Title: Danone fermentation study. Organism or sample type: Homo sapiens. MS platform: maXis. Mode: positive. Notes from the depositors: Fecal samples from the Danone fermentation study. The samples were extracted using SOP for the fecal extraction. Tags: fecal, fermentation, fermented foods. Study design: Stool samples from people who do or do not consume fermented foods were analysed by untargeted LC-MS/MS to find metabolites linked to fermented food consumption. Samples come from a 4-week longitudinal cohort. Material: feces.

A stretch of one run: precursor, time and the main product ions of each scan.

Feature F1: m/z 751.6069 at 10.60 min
| m/z | rel. int. |
| --- | --- |
| 101.0707 | 40 |
| 200.1153 | 28 |
| 233.1745 | 29 |
| 335.2204 | 28 |
| 465.2281 | 22 |
| 465.3302 | 30 |
| 469.3432 | 34 |
| 471.3116 | 43 |
| 472.3136 | 25 |
| 505.3382 | 22 |
| 561.3568 | 21 |
| 615.4833 | 33 |
| 621.4147 | 25 |
| 705.4816 | 28 |
| 706.1435 | 59 |
| 706.4984 | 25 |
| 725.1523 | 22 |
| 733.5076 | 27 |
| 744.6241 | 22 |
| 747.5133 | 27 |
| 747.5930 | 24 |
| 747.6298 | 19 |
| 748.0243 | 24 |
| 748.1603 | 35 |
| 748.4950 | 84 |
| 748.6055 | 71 |
| 748.6678 | 27 |
| 748.8421 | 40 |
| 749.1900 | 26 |
| 749.4015 | 22 |
| 749.5043 | 86 |
| 749.6008 | 130 |
| 749.8307 | 87 |
| 750.0226 | 20 |
| 751.6049 | 1000 |

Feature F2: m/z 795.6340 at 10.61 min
| m/z | rel. int. |
| --- | --- |
| 99.0810 | 21 |
| 115.0737 | 24 |
| 117.0891 | 19 |
| 157.1192 | 18 |
| 175.1329 | 19 |
| 215.1417 | 25 |
| 286.8650 | 33 |
| 291.2171 | 20 |
| 309.2837 | 19 |
| 310.2826 | 26 |
| 311.2855 | 24 |
| 345.2368 | 18 |
| 380.2484 | 25 |
| 438.2881 | 37 |
| 447.3002 | 32 |
| 467.3122 | 51 |
| 485.2849 | 33 |
| 486.2911 | 20 |
| 496.3293 | 46 |
| 497.3433 | 18 |
| 525.3550 | 40 |
| 554.3711 | 26 |
| 554.8830 | 18 |
| 621.4241 | 29 |
| 679.4582 | 35 |
| 737.5180 | 23 |
| 738.5131 | 21 |
| 747.4875 | 27 |
| 791.6101 | 17 |
| 791.6713 | 24 |
| 792.0275 | 34 |
| 792.6312 | 22 |
| 793.4951 | 149 |
| 793.6061 | 30 |
| 793.6764 | 18 |
| 795.6308 | 1000 |

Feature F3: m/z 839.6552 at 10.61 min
| m/z | rel. int. |
| --- | --- |
| 87.0468 | 16 |
| 115.0764 | 14 |
| 116.0658 | 10 |
| 124.0932 | 11 |
| 135.1185 | 12 |
| 179.1394 | 13 |
| 233.1756 | 14 |
| 263.2332 | 12 |
| 280.2591 | 13 |
| 310.2783 | 26 |
| 550.3495 | 11 |
| 553.3483 | 12 |
| 557.3755 | 14 |
| 581.4194 | 20 |
| 582.4203 | 17 |
| 664.6357 | 27 |
| 682.6282 | 25 |
| 706.4805 | 12 |
| 706.5231 | 12 |
| 769.5110 | 11 |
| 784.0474 | 10 |
| 835.6025 | 26 |
| 835.6642 | 25 |
| 835.7140 | 34 |
| 836.0827 | 14 |
| 836.2277 | 19 |
| 836.4960 | 12 |
| 836.5795 | 15 |
| 836.6651 | 21 |
| 836.7275 | 14 |
| 837.5018 | 16 |
| 837.5691 | 18 |
| 837.6449 | 45 |
| 837.8069 | 10 |
| 837.9112 | 13 |
| 839.6584 | 1000 |

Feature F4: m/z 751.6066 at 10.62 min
| m/z | rel. int. |
| --- | --- |
| 87.0440 | 28 |
| 119.0951 | 19 |
| 262.2056 | 22 |
| 337.1132 | 22 |
| 345.2101 | 20 |
| 363.9007 | 19 |
| 368.0408 | 22 |
| 443.2834 | 35 |
| 463.3192 | 26 |
| 465.3339 | 45 |
| 471.3027 | 40 |
| 511.4083 | 19 |
| 643.1959 | 21 |
| 683.4781 | 19 |
| 706.4849 | 31 |
| 706.8239 | 34 |
| 725.4963 | 34 |
| 726.1339 | 20 |
| 747.5739 | 32 |
| 748.1710 | 57 |
| 748.4880 | 62 |
| 748.5975 | 55 |
| 748.6653 | 24 |
| 748.8304 | 23 |
| 749.0121 | 35 |
| 749.5087 | 97 |
| 749.5918 | 183 |
| 749.8329 | 46 |
| 751.6058 | 1000 |

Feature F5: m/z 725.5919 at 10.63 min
| m/z | rel. int. |
| --- | --- |
| 81.0297 | 8 |
| 87.0420 | 17 |
| 117.0926 | 18 |
| 175.1297 | 10 |
| 203.1253 | 13 |
| 233.1782 | 9 |
| 284.2628 | 11 |
| 401.2279 | 9 |
| 403.2387 | 8 |
| 444.7420 | 8 |
| 516.8541 | 8 |
| 588.5367 | 13 |
| 661.4654 | 8 |
| 679.4576 | 8 |
| 685.4407 | 73 |
| 686.4370 | 20 |
| 706.0867 | 12 |
| 706.1544 | 66 |
| 706.4949 | 77 |
| 706.8248 | 39 |
| 721.5450 | 9 |
| 722.5216 | 8 |
| 722.5651 | 15 |
| 722.6238 | 10 |
| 723.1576 | 42 |
| 723.4963 | 29 |
| 723.5455 | 35 |
| 723.8384 | 31 |
| 725.5905 | 1000 |

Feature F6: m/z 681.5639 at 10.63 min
| m/z | rel. int. |
| --- | --- |
| 203.0318 | 22 |
| 245.1193 | 23 |
| 313.2218 | 28 |
| 317.1758 | 33 |
| 329.2047 | 34 |
| 330.2108 | 30 |
| 337.1044 | 508 |
| 338.1100 | 52 |
| 342.2037 | 21 |
| 343.2197 | 22 |
| 365.0724 | 45 |
| 365.1353 | 918 |
| 366.1393 | 146 |
| 367.1406 | 28 |
| 383.1429 | 25 |
| 387.2484 | 23 |
| 439.2032 | 25 |
| 447.2861 | 30 |
| 551.3391 | 21 |
| 607.3753 | 22 |
| 615.5032 | 86 |
| 616.4834 | 23 |
| 616.5330 | 23 |
| 663.4568 | 27 |
| 678.4061 | 129 |
| 678.4985 | 32 |
| 678.5452 | 70 |
| 679.2457 | 22 |
| 679.3032 | 23 |
| 679.4234 | 39 |
| 679.4673 | 52 |
| 679.5329 | 92 |
| 681.5627 | 1000 |

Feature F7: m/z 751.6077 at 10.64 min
| m/z | rel. int. |
| --- | --- |
| 167.1152 | 12 |
| 309.2913 | 13 |
| 310.2834 | 13 |
| 330.1737 | 11 |
| 441.2944 | 15 |
| 455.2537 | 16 |
| 463.3184 | 21 |
| 465.3341 | 56 |
| 466.3400 | 33 |
| 469.2917 | 21 |
| 471.3112 | 36 |
| 472.3162 | 14 |
| 495.3409 | 13 |
| 511.8249 | 12 |
| 533.3265 | 11 |
| 616.5015 | 25 |
| 703.4906 | 15 |
| 706.1560 | 15 |
| 706.4832 | 20 |
| 706.8155 | 18 |
| 725.8147 | 16 |
| 747.5049 | 21 |
| 747.5840 | 33 |
| 748.4576 | 17 |
| 748.5081 | 41 |
| 748.6030 | 63 |
| 748.7964 | 15 |
| 748.8459 | 13 |
| 749.0547 | 14 |
| 749.5258 | 45 |
| 749.6041 | 97 |
| 749.8559 | 63 |
| 749.9986 | 15 |
| 751.6053 | 1000 |

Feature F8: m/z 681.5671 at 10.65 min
| m/z | rel. int. |
| --- | --- |
| 101.0717 | 26 |
| 101.1059 | 23 |
| 135.1194 | 24 |
| 223.0565 | 20 |
| 247.8235 | 22 |
| 264.1784 | 23 |
| 286.8573 | 20 |
| 317.1819 | 30 |
| 337.0348 | 18 |
| 337.1046 | 474 |
| 338.1113 | 123 |
| 341.1941 | 23 |
| 343.1964 | 20 |
| 365.1356 | 773 |
| 366.1415 | 189 |
| 367.1429 | 27 |
| 371.2433 | 21 |
| 395.2596 | 23 |
| 422.3042 | 22 |
| 487.8066 | 21 |
| 551.3294 | 29 |
| 552.3442 | 21 |
| 615.4915 | 51 |
| 660.6740 | 19 |
| 678.4100 | 92 |
| 678.5508 | 43 |
| 679.4090 | 56 |
| 679.4574 | 42 |
| 679.5381 | 63 |
| 681.5618 | 1000 |

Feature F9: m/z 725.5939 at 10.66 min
| m/z | rel. int. |
| --- | --- |
| 81.0311 | 19 |
| 87.0444 | 23 |
| 200.1229 | 12 |
| 229.1420 | 9 |
| 244.1671 | 12 |
| 258.1637 | 21 |
| 287.1837 | 13 |
| 296.1949 | 14 |
| 329.1970 | 12 |
| 330.2212 | 9 |
| 365.1378 | 9 |
| 394.2390 | 9 |
| 685.4368 | 48 |
| 686.4444 | 44 |
| 706.1486 | 58 |
| 706.4872 | 73 |
| 706.8226 | 33 |
| 707.1635 | 16 |
| 707.4804 | 9 |
| 721.5812 | 12 |
| 722.5104 | 20 |
| 722.5756 | 10 |
| 723.1671 | 40 |
| 723.5051 | 69 |
| 723.8399 | 62 |
| 725.5912 | 1000 |

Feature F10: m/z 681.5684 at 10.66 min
| m/z | rel. int. |
| --- | --- |
| 149.0428 | 14 |
| 305.8716 | 14 |
| 317.1781 | 25 |
| 322.2097 | 15 |
| 329.2058 | 15 |
| 337.1049 | 370 |
| 338.1099 | 61 |
| 352.2727 | 14 |
| 365.1364 | 668 |
| 366.1407 | 188 |
| 367.1415 | 16 |
| 367.2229 | 16 |
| 369.2427 | 15 |
| 375.2621 | 19 |
| 384.1499 | 14 |
| 385.2089 | 16 |
| 398.2758 | 20 |
| 400.2575 | 16 |
| 447.2874 | 14 |
| 467.3039 | 14 |
| 641.0222 | 14 |
| 655.5123 | 18 |
| 663.4623 | 14 |
| 664.4484 | 14 |
| 678.4099 | 69 |
| 678.4821 | 23 |
| 678.5649 | 56 |
| 679.3410 | 14 |
| 679.4069 | 19 |
| 679.4573 | 40 |
| 679.5402 | 36 |
| 681.5639 | 1000 |

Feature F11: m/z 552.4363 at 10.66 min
| m/z | rel. int. |
| --- | --- |
| 87.0438 | 72 |
| 132.1007 | 89 |
| 133.0996 | 181 |
| 135.1235 | 81 |
| 136.0774 | 72 |
| 161.1050 | 72 |
| 169.1022 | 72 |
| 171.0789 | 87 |
| 177.1649 | 85 |
| 198.8650 | 83 |
| 203.1412 | 78 |
| 205.1598 | 201 |
| 211.1494 | 129 |
| 228.1502 | 74 |
| 239.1742 | 78 |
| 255.2061 | 91 |
| 266.3000 | 85 |
| 280.2189 | 78 |
| 281.2168 | 72 |
| 283.2146 | 101 |
| 287.1968 | 195 |
| 296.1971 | 78 |
| 298.3546 | 185 |
| 303.1959 | 93 |
| 336.2438 | 247 |
| 349.2578 | 93 |
| 388.2870 | 78 |
| 393.3115 | 113 |
| 406.3132 | 85 |
| 408.9964 | 85 |
| 459.3669 | 282 |
| 460.3512 | 91 |
| 472.3754 | 541 |
| 473.3637 | 127 |
| 550.6339 | 1000 |
| 552.4388 | 477 |

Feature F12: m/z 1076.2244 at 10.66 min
| m/z | rel. int. |
| --- | --- |
| 87.0417 | 43 |
| 175.1331 | 27 |
| 193.0716 | 20 |
| 256.1512 | 20 |
| 320.2141 | 22 |
| 341.1906 | 25 |
| 357.1853 | 21 |
| 365.1715 | 20 |
| 389.2427 | 32 |
| 507.2239 | 31 |
| 544.1215 | 19 |
| 564.3750 | 20 |
| 592.3698 | 30 |
| 621.4618 | 22 |
| 638.1680 | 21 |
| 679.4623 | 28 |
| 803.2357 | 21 |
| 823.5219 | 27 |
| 876.1367 | 21 |
| 966.1928 | 24 |
| 991.6912 | 23 |
| 1046.4250 | 23 |
| 1047.7249 | 58 |
| 1048.2367 | 47 |
| 1048.7654 | 36 |
| 1049.2421 | 26 |
| 1053.7312 | 21 |
| 1054.2155 | 36 |
| 1055.7000 | 21 |
| 1065.6552 | 20 |
| 1072.2738 | 26 |
| 1073.2589 | 102 |
| 1073.6014 | 27 |
| 1073.7543 | 179 |
| 1074.2457 | 83 |
| 1076.2296 | 1000 |
